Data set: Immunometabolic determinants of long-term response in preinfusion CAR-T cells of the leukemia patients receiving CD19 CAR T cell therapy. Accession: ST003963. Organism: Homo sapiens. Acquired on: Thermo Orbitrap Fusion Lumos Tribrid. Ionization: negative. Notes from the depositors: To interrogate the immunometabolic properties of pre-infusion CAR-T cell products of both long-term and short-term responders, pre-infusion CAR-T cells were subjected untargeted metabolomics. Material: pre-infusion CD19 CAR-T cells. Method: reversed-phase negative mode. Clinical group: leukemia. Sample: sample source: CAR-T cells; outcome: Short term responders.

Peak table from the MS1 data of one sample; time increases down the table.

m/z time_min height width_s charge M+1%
259.8622 0.04 6.1e4 2 - -
304.8568 0.04 6.0e4 7 - -
202.0613 0.09 3.7e5 9 - -
419.8023 0.09 1.2e5 8 - -
668.6551 0.09 8.1e4 8 - -
135.0449 0.09 7.8e4 40 - -
770.5846 0.09 7.1e4 7 - -
405.7894 0.09 5.7e4 7 - -
697.6522 0.09 5.4e4 5 - -
558.7166 0.10 2.6e5 9 1 22
772.5802 0.10 1.7e5 7 1 30
699.6499 0.10 1.1e5 7 - -
479.7909 0.10 1.1e5 7 - -
319.8778 0.10 7.0e4 9 - -
817.5787 0.10 5.4e4 13 - -
143.9392 0.10 4.1e5 9 - -
481.7931 0.10 3.5e5 9 - -
202.0574 0.10 3.5e5 4 - -
262.8585 0.10 3.3e5 10 - -
112.9857 0.10 2.5e5 4 - -
306.8688 0.10 2.3e5 9 - -
406.7937 0.10 2.3e5 9 1 26
191.9241 0.10 1.9e5 9 - -
179.9365 0.10 1.6e5 47 - -
280.8692 0.10 1.6e5 11 - -
698.6547 0.10 1.5e5 7 - -
147.9392 0.10 1.3e5 15 - -
148.9190 0.10 1.0e5 43 - -
347.8726 0.10 9.9e4 13 - -
439.8082 0.10 9.4e4 9 - -
202.0401 0.10 7.2e4 6 - -
586.6917 0.10 7.2e4 9 1 41
294.8696 0.10 6.7e4 15 - -
303.8617 0.10 6.6e4 9 - -
665.6583 0.10 6.6e4 7 - -
785.5884 0.10 6.6e4 6 - -
846.5806 0.10 6.5e4 7 - -
551.7256 0.10 6.4e4 8 - -
771.5779 0.10 6.2e4 7 - -
331.8643 0.10 6.1e4 9 - -
